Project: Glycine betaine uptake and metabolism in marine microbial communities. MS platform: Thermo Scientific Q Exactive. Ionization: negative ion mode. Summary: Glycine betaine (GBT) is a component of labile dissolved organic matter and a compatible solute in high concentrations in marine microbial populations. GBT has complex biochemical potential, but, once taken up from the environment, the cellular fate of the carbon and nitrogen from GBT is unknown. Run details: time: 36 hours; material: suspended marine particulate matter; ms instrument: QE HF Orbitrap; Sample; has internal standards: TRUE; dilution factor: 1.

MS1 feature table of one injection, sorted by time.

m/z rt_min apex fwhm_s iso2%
105.9347 16.78 1.3e5 24 -
214.9335 16.78 1.1e5 7 -
61.0174 16.80 6.0e5 20 -
107.0433 16.81 3.5e5 6 -
120.0556 16.83 7.5e5 5 -
121.0509 16.83 6.9e5 5 -
171.0669 16.83 6.6e5 5 -
157.0512 16.83 6.4e5 4 -
134.0351 16.83 5.8e5 6 -
186.0780 16.83 5.4e5 5 -
133.0511 16.83 5.3e5 5 -
159.0669 16.83 4.8e5 5 -
187.0620 16.83 3.3e5 6 -
173.0462 16.83 2.8e5 4 -
161.0461 16.83 2.7e5 22 -
119.0240 16.83 2.5e5 8 -
198.0781 16.83 2.4e5 23 -
146.0715 16.83 2.3e5 16 -
137.0348 16.83 2.2e5 6 -
116.0243 16.83 1.9e5 23 -
134.0714 16.83 1.3e5 10 -
80.0106 16.83 1.2e5 8 -
129.0911 16.83 9.3e4 6 -
60.9568 16.85 2.9e5 28 -
89.0233 16.85 1.0e5 5 -
137.9396 16.86 1.4e5 19 -
102.0549 16.86 9.1e4 7 -
148.0508 16.91 7.6e5 19 -
163.0617 16.91 7.5e5 18 -
134.0350 16.91 6.3e5 13 -
157.0512 16.91 5.5e5 19 -
118.0400 16.91 5.3e5 18 -
150.0665 16.91 4.9e5 8 -
107.0240 16.91 3.7e5 7 -
147.0667 16.91 3.7e5 19 -
166.0616 16.91 2.4e5 19 -
61.0038 16.91 2.2e5 12 -
201.0779 16.91 1.9e5 8 -
115.0390 16.91 1.5e5 24 -
256.9111 16.91 1.5e5 5 -
72.0079 16.91 1.4e5 20 -
101.0345 16.91 9.8e4 7 -
164.0458 16.92 1.4e5 14 -
148.9610 16.96 3.5e5 12 -
225.0893 16.96 1.8e5 12 -
165.0187 16.96 1.3e5 43 -
123.0190 16.96 1.2e5 6 -
60.8696 16.97 5.9e5 10 -
164.0823 16.97 1.0e5 7 -
134.9810 16.99 1.1e5 19 -
132.9834 17.00 3.5e5 71 -
60.9785 17.00 2.5e5 11 -
188.9538 17.00 1.8e5 15 -
61.0368 17.00 1.5e5 11 -
93.0083 17.02 2.4e5 17 -
190.9745 17.02 1.2e5 7 -
191.0571 17.02 1.2e5 9 -
105.9348 17.02 1.1e5 7 -
256.9111 17.03 1.5e5 18 -
133.0591 17.05 1.4e5 9 -
198.9557 17.05 1.2e5 8 -
107.0372 17.07 1.2e5 17 -
146.0351 17.08 2.2e5 12 -
184.0622 17.08 1.4e5 7 -
183.0669 17.08 1.3e5 6 -
136.0507 17.10 6.8e5 13 -
122.0349 17.10 6.2e5 11 -
82.0286 17.10 6.0e5 11 -
162.0666 17.10 3.7e5 19 -
150.0301 17.10 1.4e5 9 -
191.0934 17.10 1.3e5 5 -
84.0191 17.10 1.2e5 7 -
90.0086 17.11 4.3e5 10 -
108.0192 17.11 4.2e5 13 -
65.9972 17.11 3.3e5 26 -
125.0346 17.11 2.9e5 12 -
97.0396 17.11 2.7e5 10 -
111.0189 17.11 2.5e5 16 -
152.0457 17.11 2.3e5 9 -
76.0028 17.11 2.1e5 5 -
140.0457 17.11 1.9e5 7 -
165.0775 17.11 1.4e5 14 -
120.0193 17.11 1.1e5 5 -
133.9840 17.13 1.8e5 9 -
214.9334 17.13 1.1e5 14 -
199.1699 17.13 7.3e4 8 -
175.0619 17.15 4.6e5 18 -
61.0041 17.15 1.6e5 5 -
113.0346 17.15 1.6e5 21 -
135.0555 17.15 1.5e5 6 -
138.0299 17.15 1.3e5 5 -
108.0556 17.15 1.3e5 8 -
256.9467 17.15 1.1e5 5 -
171.1384 17.16 1.4e5 24 -
61.0269 17.18 3.1e5 28 -
94.9919 17.18 1.9e5 82 -
339.9047 17.18 1.5e5 18 -
190.9744 17.18 1.2e5 10 -
61.0175 17.21 4.1e5 8 -
123.9011 17.22 1.7e5 42 -
90.0086 17.26 4.0e5 8 -
60.8695 17.30 5.8e5 6 -
60.9740 17.30 1.8e5 13 -
61.0172 17.32 6.0e5 11 -
100.0393 17.32 1.9e5 27 -
61.0170 17.33 6.1e5 9 -
298.8957 17.33 1.3e5 8 -
117.0182 17.33 1.2e5 5 -
112.9847 17.33 9.9e4 9 -
61.0270 17.35 2.7e5 16 -
61.0104 17.35 1.9e5 10 -
244.9035 17.37 1.4e5 10 -
166.0537 17.37 1.1e5 6 -
198.0780 17.38 1.7e5 24 -
164.0459 17.38 1.4e5 17 -
98.0348 17.38 1.1e5 7 -
134.0714 17.40 1.2e5 6 -
113.0346 17.41 1.7e5 15 -
110.0430 17.41 1.4e5 18 -
141.0007 17.41 1.1e5 15 -
286.8887 17.43 1.1e5 8 -
133.9842 17.43 1.0e5 9 -
148.0508 17.45 7.3e5 17 -
95.0240 17.45 4.8e5 22 -
107.0240 17.45 4.3e5 24 -
108.0192 17.45 3.7e5 9 -
93.0083 17.45 3.2e5 10 -
202.0732 17.45 2.2e5 6 -
172.0623 17.45 1.6e5 25 -
210.0782 17.45 1.4e5 11 -
102.0549 17.45 1.0e5 9 -
272.9245 17.46 2.0e5 28 -
160.0508 17.46 1.7e5 16 -
190.9745 17.46 1.1e5 13 -
171.1384 17.48 1.3e5 10 -
249.9704 17.49 1.8e5 51 -
146.0352 17.49 1.6e5 11 -
304.9207 17.49 1.3e5 22 -
80.0105 17.51 1.6e5 32 -
162.9594 17.52 1.6e5 24 -
134.0715 17.52 1.4e5 8 -
108.0556 17.52 1.4e5 8 -
61.0083 17.52 1.2e5 8 -
105.9348 17.52 1.1e5 38 -
248.9223 17.52 1.1e5 5 -
236.9149 17.52 1.1e5 14 -
122.0349 17.54 6.0e5 15 -
146.0715 17.54 1.6e5 19 -
100.0029 17.54 1.3e5 16 -
108.0386 17.54 1.2e5 17 -
223.9252 17.54 1.0e5 9 -
183.0671 17.54 9.8e4 12 -
173.0461 17.55 1.2e5 16 -
60.8695 17.57 6.7e5 20 -
72.0079 17.57 1.6e5 29 -
164.0457 17.57 1.5e5 5 -
129.0912 17.57 1.5e5 9 -
165.0776 17.57 1.4e5 10 -
133.0398 17.57 1.3e5 16 -
112.9982 17.57 1.2e5 22 -
132.9834 17.59 4.1e5 254 -
253.9029 17.59 1.4e5 43 -
65.9972 17.60 4.0e5 9 -
110.0349 17.60 3.9e5 9 -
124.0506 17.60 3.8e5 10 -
137.0347 17.60 2.4e5 5 -
96.0080 17.60 1.9e5 9 -
96.0556 17.60 1.8e5 15 -
123.0190 17.60 1.6e5 14 -
166.0616 17.60 1.5e5 6 -
140.0456 17.60 1.5e5 14 -
216.0889 17.60 1.4e5 21 -
117.0184 17.62 1.6e5 16 -
61.0360 17.65 2.7e5 31 -
138.0188 17.65 1.5e5 65 -
165.0187 17.65 1.3e5 12 -
227.9906 17.68 1.9e5 30 -
214.9335 17.70 1.3e5 31 -
256.8908 17.70 1.2e5 12 -
72.9919 17.73 1.0e5 17 -
245.9138 17.74 1.1e5 19 -
228.9324 17.74 8.8e4 9 -
66.0086 17.76 6.5e5 7 -
60.8695 17.76 6.2e5 18 -
108.0192 17.76 4.3e5 9 -
65.9972 17.76 3.1e5 9 -
67.0290 17.76 2.6e5 5 -
161.0461 17.76 2.4e5 11 -
111.0189 17.76 2.2e5 7 -
88.0028 17.76 1.9e5 42 -
210.0782 17.76 1.5e5 8 -
139.0504 17.76 1.4e5 14 -
166.0616 17.76 1.4e5 10 -
113.0346 17.76 1.2e5 16 -
107.0241 17.78 4.1e5 8 -
61.0270 17.78 3.4e5 22 -
201.0779 17.78 1.5e5 6 -
80.0105 17.78 1.1e5 9 -
133.0592 17.78 1.1e5 4 -
164.0458 17.79 1.4e5 14 -
